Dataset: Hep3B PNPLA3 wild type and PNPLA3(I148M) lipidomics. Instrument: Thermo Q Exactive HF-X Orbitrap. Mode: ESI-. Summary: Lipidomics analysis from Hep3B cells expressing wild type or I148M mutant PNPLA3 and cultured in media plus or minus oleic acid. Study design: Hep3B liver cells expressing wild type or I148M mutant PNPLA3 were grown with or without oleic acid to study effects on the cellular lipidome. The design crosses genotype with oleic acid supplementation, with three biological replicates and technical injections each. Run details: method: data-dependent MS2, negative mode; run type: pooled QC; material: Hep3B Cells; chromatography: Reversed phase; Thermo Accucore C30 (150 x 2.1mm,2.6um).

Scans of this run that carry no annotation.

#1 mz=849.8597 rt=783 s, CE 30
MZ = [62.084,113.011,302.832,383.425,406.241,449.171,512.690,584.974,702.871,795.633];
rel_int = [26,26,100,22,22,23,22,23,36,21];

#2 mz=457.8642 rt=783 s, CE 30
MZ = [136.143,148.109,214.214,233.233,269.931,382.351,401.302,447.058];
rel_int = [23,21,100,23,30,23,24,28];

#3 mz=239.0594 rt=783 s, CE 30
MZ = [60.056,62.065,195.138,223.028];
rel_int = [11,15,33,100];

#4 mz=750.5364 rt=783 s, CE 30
MZ = [66.985,251.214,255.233,256.236,302.821,302.843,354.224,609.806,717.555,717.625];
rel_int = [18,18,36,24,100,46,20,20,33,35];

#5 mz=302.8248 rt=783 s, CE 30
MZ = [62.074,84.994,302.822];
rel_int = [42,48,100];

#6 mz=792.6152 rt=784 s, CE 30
MZ = [140.011,196.038,214.948,255.233,259.243,269.249,283.264,303.233,309.280,329.248];
rel_int = [20,9,17,23,10,44,30,100,60,42];

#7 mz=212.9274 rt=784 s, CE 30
MZ = [50.057,92.949,168.989,175.069];
rel_int = [2,2,100,3];

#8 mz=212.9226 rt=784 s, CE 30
MZ = [150.914,151.140,168.989,169.079];
rel_int = [3,3,100,4];

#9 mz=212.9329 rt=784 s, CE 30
MZ = [84.105,166.993,168.989];
rel_int = [2,3,100];

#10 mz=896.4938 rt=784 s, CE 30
MZ = [68.047,144.980,224.012,302.820,302.840,397.481,416.680,545.885,630.896,702.010];
rel_int = [47,56,50,77,100,54,47,56,53,74];

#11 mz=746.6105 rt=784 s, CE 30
MZ = [62.079,88.021,256.236,281.249,302.834,332.307,582.388,671.540,693.980,702.586];
rel_int = [41,23,26,32,100,24,21,29,26,47];

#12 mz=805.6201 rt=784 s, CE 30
MZ = [168.042,253.217,254.221,255.233,256.236,281.248,282.252,302.827,481.081,708.902];
rel_int = [7,16,9,70,36,100,58,17,5,5];
